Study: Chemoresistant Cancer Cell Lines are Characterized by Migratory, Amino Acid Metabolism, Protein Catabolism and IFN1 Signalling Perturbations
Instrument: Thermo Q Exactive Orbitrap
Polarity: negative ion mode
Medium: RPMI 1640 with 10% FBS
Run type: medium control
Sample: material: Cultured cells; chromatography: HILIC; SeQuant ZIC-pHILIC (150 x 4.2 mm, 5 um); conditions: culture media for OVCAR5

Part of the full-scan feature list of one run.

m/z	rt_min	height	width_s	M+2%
96.9598	18.66	2.2e6	5	-
147.0548	18.66	2.0e5	8	-
292.9130	18.69	9.3e5	12	-
444.9673	18.71	4.8e5	5	-
216.9185	18.71	2.7e5	22	-
209.8275	18.72	1.9e6	218	-
388.8139	18.72	9.8e5	12	-
234.7855	18.72	2.8e5	11	-
205.8518	18.72	2.3e5	12	-
372.2212	18.72	2.1e5	68	-
386.8161	18.74	6.8e5	11	-
310.9685	18.74	5.0e5	12	-
270.9073	18.74	4.5e5	12	-
252.9421	18.74	2.4e5	5	-
390.8116	18.75	6.9e5	9	-
230.9991	18.75	6.0e5	11	-
85.0291	18.75	4.9e5	13	-
212.9890	18.75	4.4e5	18	-
352.9064	18.75	2.9e5	9	-
254.9295	18.75	2.6e5	15	-
228.2047	18.75	2.2e5	30	-
391.0321	18.77	5.0e5	5	-
208.8334	18.77	1.9e5	36	-
129.0191	18.78	1.7e6	16	-
252.9324	18.78	3.4e5	16	-
176.8841	18.78	2.3e5	13	-
223.8096	18.78	2.2e5	9	-
185.8680	18.80	1.4e6	224	-
176.9166	18.80	4.6e5	12	-
272.9049	18.80	4.4e5	10	-
175.0244	18.80	3.5e5	11	-
276.7987	18.80	2.8e5	85	-
87.0083	18.81	9.7e5	26	-
412.8448	18.81	3.8e5	7	-
152.9173	18.81	3.7e5	9	-
180.9421	18.81	2.1e5	14	-
91.0398	18.81	1.9e5	56	-
98.9556	18.83	1.4e6	12	-
196.9314	18.83	9.1e5	10	-
256.8488	18.83	8.6e5	15	-
195.9259	18.83	8.5e5	9	-
95.0060	18.83	3.3e5	12	-
97.9592	18.83	2.7e5	10	-
678.4996	18.83	2.0e5	48	-
254.8931	18.83	1.9e5	10	-
336.8583	18.84	4.1e5	13	-
325.6916	18.84	3.1e5	34	-
196.8559	18.86	1.1e6	14	-
314.8763	18.86	1.1e6	10	-
226.7991	18.86	2.2e5	26	-
218.9047	18.86	2.2e5	16	-
118.9418	18.87	1.2e6	16	-
176.8923	18.87	2.9e5	18	-
216.9090	18.89	2.3e6	16	-
258.8467	18.89	4.4e5	13	-
174.9372	18.89	4.2e5	15	-
293.9967	18.89	3.8e5	23	-
300.7584	18.89	3.7e5	112	-
434.8275	18.89	3.1e5	12	-
303.7303	18.89	3.1e5	34	-
205.8519	18.89	2.1e5	100	-
295.9952	18.89	2.1e5	10	-
132.8779	18.89	2.0e5	12	-
194.8582	18.90	1.3e6	14	-
232.8023	18.90	4.1e5	6	-
134.8827	18.90	3.5e5	8	-
204.8377	18.90	3.5e5	51	-
194.9573	18.90	3.4e5	11	-
132.8848	18.90	2.9e5	14	-
232.7443	18.90	2.8e5	16	-
232.7175	18.90	2.8e5	13	-
205.8652	18.90	2.5e5	14	-
294.9928	18.93	1.5e6	21	-
350.9082	18.95	3.7e5	9	-
630.3502	18.96	2.4e5	13	-
372.9700	18.98	5.7e5	5	-
628.3525	18.98	2.4e5	20	-
206.8357	18.99	4.4e5	152	-
246.9768	18.99	2.1e5	26	-
222.8038	18.99	2.0e5	53	-
89.0242	19.01	2.2e6	7	-
528.4560	19.01	1.9e6	145	-
291.9191	19.01	3.5e5	19	-
274.8005	19.01	2.1e5	54	-
187.8662	19.03	1.2e6	228	-
526.4585	19.03	1.2e6	141	-
213.0013	19.03	5.9e5	22	-
444.9677	19.03	4.9e5	7	-
160.9490	19.03	2.1e5	12	-
252.9423	19.03	2.1e5	7	-
190.9961	19.04	3.6e5	14	-
626.3549	19.04	2.2e5	9	-
536.4463	19.06	4.0e5	79	-
190.9909	19.06	3.0e5	14	-
131.0348	19.06	2.0e5	25	-
138.9704	19.07	7.0e5	15	-
310.9786	19.07	2.5e5	32	-
301.7324	19.07	2.1e5	40	-
234.9832	19.07	2.1e5	25	-
89.0242	19.09	2.1e6	26	-
312.6970	19.10	8.3e5	151	-
332.9602	19.10	2.4e5	17	-
105.9356	19.16	1.3e6	331	-
316.6917	19.18	4.0e5	62	-
132.8574	19.18	1.9e5	33	-
232.7442	19.19	2.5e5	23	-
176.9016	19.21	2.6e5	53	-
134.8760	19.22	2.5e5	27	-
107.9338	19.24	6.7e5	210	-
134.8545	19.24	2.9e5	59	-
234.7856	19.24	2.7e5	7	-
188.9390	19.24	2.2e5	21	-
87.0084	19.25	4.1e5	11	-
98.9666	19.28	1.5e6	40	-
184.9676	19.28	1.9e5	129	-
677.4963	19.33	3.9e5	140	-
232.7950	19.33	2.4e5	10	-
189.8644	19.34	3.2e5	67	-
95.9800	19.36	1.9e5	46	-
372.2211	19.39	2.1e5	16	-
87.0083	19.42	3.7e5	4	-
260.8921	19.42	1.9e5	63	-
98.9336	19.43	5.7e5	115	-
161.0089	19.45	6.8e5	10	-
134.8758	19.45	2.3e5	5	-
94.9804	19.47	2.3e6	26	-
87.0082	19.47	3.1e5	8	-
234.7856	19.47	2.4e5	29	-
117.0191	19.48	1.1e6	13	-
174.9467	19.50	3.2e5	78	-
194.8337	19.51	2.4e5	83	-
87.0085	19.54	2.9e5	15	-
96.9354	19.57	1.2e6	212	-
133.0140	19.57	2.2e5	29	-
89.0242	19.59	2.0e6	12	-
161.8843	19.59	3.9e5	88	-
172.9576	19.59	3.3e5	100	-
118.9513	19.63	2.6e5	96	-
147.0297	19.65	8.5e5	11	-
158.9438	19.68	5.0e5	118	-
196.8317	19.68	3.1e5	45	-
166.9571	19.69	2.0e5	27	-
87.0086	19.71	2.1e5	17	-
94.9804	19.82	2.0e6	4	-
173.0089	19.86	6.0e5	9	-
129.0191	19.89	4.9e5	10	-
159.8866	19.94	4.7e5	95	-
192.8787	19.97	3.1e5	93	-
194.8765	19.97	2.0e5	106	-
89.0242	20.00	1.7e6	7	-
224.9155	20.04	2.9e5	92	-
94.9804	20.11	2.0e6	9	-
180.9517	20.11	2.4e5	23	-
89.0242	20.12	1.7e6	6	-
87.0086	20.23	2.2e5	11	-
220.9011	20.24	2.2e5	85	-
89.0242	20.29	1.6e6	14	-
89.0243	20.37	1.7e6	6	-
94.9804	20.40	1.9e6	19	-
216.9809	20.44	9.9e5	15	-
156.9429	20.50	3.0e5	100	-
192.9193	20.60	2.2e5	97	-
89.0242	20.61	1.6e6	13	-
98.9666	20.75	5.4e5	102	-
89.0242	20.77	1.7e6	13	-
94.9804	20.81	1.7e6	14	-
176.8933	20.84	2.3e5	74	-
137.9537	20.92	2.8e5	189	-
96.9599	20.97	2.1e5	28	-
98.9336	20.98	3.1e5	47	-
89.0243	21.00	1.6e6	12	-
90.9712	21.01	4.8e5	99	-
94.9804	21.07	1.8e6	6	-
451.3280	21.11	1.5e6	18	6
513.3284	21.12	1.1e6	20	-
514.3267	21.12	6.6e5	19	-
251.0412	21.12	6.1e5	13	-
211.0063	21.12	3.4e5	17	-
228.9807	21.14	9.0e5	13	75
371.2180	21.14	7.9e5	296	-
171.0748	21.14	2.8e5	12	-
487.3047	21.15	3.5e5	15	40
285.1540	21.17	3.3e5	13	-
205.0503	21.17	2.4e5	15	-
305.0474	21.18	2.5e5	11	-
227.0702	21.18	1.9e5	16	-
215.0647	21.21	2.0e5	11	-
90.9711	21.24	4.6e5	7	-
89.0243	21.26	1.4e6	5	-
90.9712	21.46	4.6e5	8	-
192.9194	21.51	2.3e5	29	-
89.0243	21.70	1.3e6	7	-
94.9804	21.71	1.5e6	19	-
185.0903	21.82	2.5e5	15	-
487.3047	21.85	2.6e5	18	-
244.9941	21.87	5.1e5	19	22
452.3313	21.87	2.8e5	20	-
243.0745	21.87	2.3e5	16	-
313.1852	21.87	2.1e5	17	-
513.3284	21.88	8.3e5	21	-
105.9356	21.88	7.5e5	37	-
242.9964	21.88	6.7e5	17	-
319.0629	21.88	2.5e5	13	-
265.0567	21.90	6.3e5	19	-
225.0217	21.91	2.6e5	20	-
192.0229	21.93	2.5e5	55	-
94.9804	21.98	1.8e6	23	-
89.0242	22.02	1.4e6	11	-
216.9280	22.12	3.5e5	133	-
89.0245	22.13	1.3e6	6	-
152.9269	22.23	2.2e5	65	-
194.9461	22.29	5.2e5	96	-
94.9804	22.31	1.6e6	22	-
94.9928	22.32	2.2e5	11	-
90.9712	22.38	4.2e5	25	-
94.9927	22.43	2.4e5	5	-
100.9854	22.46	6.1e5	6	-
176.8934	22.62	2.4e5	58	-
94.9928	22.64	2.7e5	12	-
90.9711	22.79	4.0e5	9	-
100.9854	22.83	6.1e5	41	-
98.9666	22.84	4.6e5	57	-
293.0631	22.90	3.5e5	48	-
94.9804	22.92	1.7e6	34	-
173.0797	22.95	1.9e5	6	-
89.0242	22.97	1.4e6	17	-
173.1287	23.07	3.8e5	17	-
89.0242	23.09	1.3e6	6	-
156.0776	23.09	5.7e5	25	-
173.1164	23.09	4.7e5	24	-
369.1974	23.11	7.6e5	28	-
522.3292	23.11	3.7e5	19	-
195.0859	23.12	1.0e6	33	-
445.1921	23.12	5.7e5	26	-
348.2185	23.12	5.5e5	19	-
183.1123	23.12	4.2e5	21	-
255.0249	23.12	2.3e5	30	78
94.9804	23.14	1.5e6	20	-
583.3270	23.14	4.2e5	17	-
253.0281	23.14	4.0e5	33	-
257.0865	23.14	3.0e5	33	-
543.3085	23.14	2.1e5	21	-
521.3263	23.15	1.4e6	18	-
89.0242	23.15	1.3e6	10	-
695.4382	23.15	4.5e5	18	-
271.0809	23.17	1.3e6	33	-
174.1009	23.17	8.0e5	24	-
173.1195	23.17	5.6e5	23	-
619.3031	23.17	5.3e5	23	-
173.0837	23.17	2.7e5	17	-
132.0856	23.18	2.7e5	25	-
251.0939	23.20	3.0e5	26	-
229.0615	23.21	3.4e5	33	-
178.0595	23.23	2.1e5	33	-
173.1327	23.26	3.8e5	4	-
173.0795	23.26	3.6e5	17	-
105.9356	23.32	6.9e5	87	-
98.9666	23.45	3.1e5	20	-
94.9804	23.52	1.4e6	21	-
94.9928	23.52	4.3e5	7	-
100.9854	23.54	5.7e5	13	-
238.7561	23.57	3.8e5	142	-
89.0242	23.68	1.2e6	7	-
90.9711	23.76	4.2e5	12	-
100.9854	23.81	6.0e5	51	-
236.7586	23.84	2.0e6	131	-
94.9804	23.84	1.3e6	46	-
214.7976	23.84	1.0e6	118	-
332.6595	23.84	8.3e5	136	-
330.6619	23.84	8.3e5	120	-
212.7999	23.84	7.2e5	122	-
216.7952	23.84	6.2e5	130	-
90.9711	23.84	4.0e5	5	-
336.6546	23.84	2.1e5	123	-
98.9666	23.85	3.3e5	14	-
105.9357	23.96	5.0e5	5	-
328.6643	23.96	3.2e5	115	-
194.9458	23.98	2.7e5	110	-
90.9712	24.03	4.0e5	17	-
105.9357	24.04	5.5e5	11	-
89.0242	24.06	1.1e6	11	-
334.6571	24.15	5.3e5	123	-
90.9712	24.18	3.8e5	13	-
105.9357	24.29	5.2e5	8	-
89.0242	24.31	1.1e6	5	-
105.9357	24.36	4.9e5	5	-
89.0242	24.50	1.2e6	15	-
94.9804	24.53	1.3e6	18	-
98.9666	24.53	3.5e5	71	-
90.9711	24.55	4.1e5	9	-
105.9357	24.56	5.2e5	8	-
100.9854	24.62	5.6e5	27	-
105.9357	24.74	5.2e5	10	-
89.0242	24.75	1.0e6	7	-
94.9928	24.75	5.9e5	143	-
90.9711	24.75	4.0e5	15	-
94.9804	24.94	1.1e6	28	-
105.9357	24.96	4.8e5	24	-
100.9854	25.00	5.2e5	20	-
90.9712	25.05	4.1e5	30	-
89.0242	25.10	1.1e6	13	-
176.8934	25.10	2.2e5	168	-
98.9666	25.32	2.6e5	43	-
105.9357	25.34	4.5e5	10	-
94.9804	25.43	1.0e6	41	-
89.0242	25.43	1.0e6	24	-
105.9357	25.45	4.5e5	10	-
90.9711	25.51	4.0e5	16	-
90.9712	25.62	3.9e5	7	-
96.9694	25.69	1.8e6	28	-
90.9712	25.70	4.3e5	5	-
105.9357	25.72	4.9e5	12	-
118.9334	25.74	6.4e5	215	-
89.0242	25.88	9.6e5	9	-
94.9804	26.01	9.4e5	21	-
89.0242	26.02	8.9e5	9	-
90.9711	26.05	4.5e5	30	-
89.0242	26.07	9.2e5	9	-
105.9357	26.12	4.6e5	27	-
96.9694	26.24	1.4e6	30	-
100.9854	26.36	5.3e5	27	-
89.0242	26.40	9.3e5	18	-
100.9854	26.50	5.8e5	32	-
89.0242	26.51	8.9e5	4	-
89.0242	26.58	9.0e5	5	-
89.0242	26.67	9.1e5	7	-
94.9804	26.74	1.1e6	32	-
156.9428	26.75	2.0e5	191	-
89.0242	26.77	8.9e5	7	-
94.9804	26.88	1.1e6	8	-
90.9711	26.96	3.4e5	7	-
96.9694	26.98	2.2e6	24	-
174.8280	26.99	1.9e6	5	-
210.9312	26.99	8.0e5	5	-
197.8518	26.99	5.8e5	5	-
176.8254	26.99	5.2e5	4	-
232.9242	26.99	5.1e5	6	-
199.8496	26.99	3.7e5	5	-
173.9572	26.99	2.9e5	9	-
484.8787	26.99	2.4e5	4	-
401.6628	27.01	1.8e6	6	98
208.9343	27.01	1.8e6	5	-
316.7258	27.01	1.8e6	7	-
293.1754	27.01	1.4e6	9	-
127.8970	27.01	1.2e6	7	-
227.7931	27.01	9.4e5	7	-
405.6584	27.01	9.0e5	6	-
399.6650	27.01	7.5e5	6	-
218.8277	27.01	5.7e5	7	-
154.9472	27.01	5.6e5	8	-
383.6971	27.01	5.2e5	6	-
492.5933	27.01	5.2e5	6	-
490.5958	27.01	4.6e5	6	-
385.6951	27.01	4.5e5	6	-
286.9115	27.01	4.4e5	4	-
195.8548	27.01	3.9e5	5	-
318.7235	27.01	3.6e5	7	-
494.5909	27.01	3.5e5	6	-
407.6563	27.01	2.9e5	6	-
235.9532	27.01	2.9e5	5	-
381.6989	27.01	2.0e5	7	-
387.6930	27.01	2.0e5	6	-
496.5892	27.01	1.9e5	6	-
167.8364	27.02	2.2e6	6	-
171.8311	27.02	1.6e6	6	-
170.9966	27.02	1.2e6	6	-
173.8291	27.02	4.3e5	7	-
139.0068	27.02	3.5e5	7	-
113.0355	27.02	3.4e5	10	-
196.8529	27.02	3.3e5	6	-
414.8747	27.02	3.2e5	5	-
194.8554	27.02	3.0e5	6	-
111.0198	27.02	2.3e5	7	-
180.0334	27.02	2.1e5	6	-
335.9014	27.02	2.0e5	6	-
252.9239	27.04	1.1e6	6	-
171.1388	27.04	1.0e6	7	-
348.9115	27.04	7.6e5	6	-
336.8979	27.04	7.2e5	6	-
330.9006	27.04	6.4e5	5	-
157.1231	27.04	5.8e5	8	-
234.9132	27.04	5.4e5	5	-
426.8886	27.04	5.1e5	4	-
98.0245	27.04	2.4e5	17	-
149.0604	27.04	2.3e5	7	-
392.6974	27.05	1.6e6	6	82
307.7607	27.05	7.2e5	7	-
390.6992	27.05	7.2e5	6	-
198.9542	27.05	5.4e5	11	-
121.0293	27.05	4.1e5	14	-
104.9278	27.05	3.4e5	12	-
125.0353	27.05	2.9e5	11	-
270.9344	27.05	2.8e5	6	-
95.9800	27.07	1.6e6	8	-
96.9770	27.07	1.2e6	7	-
406.9014	27.07	1.0e6	8	-
276.9312	27.07	9.4e5	6	-
185.1543	27.07	7.0e5	7	-
258.9206	27.07	6.6e5	6	-
481.6298	27.07	6.3e5	5	-
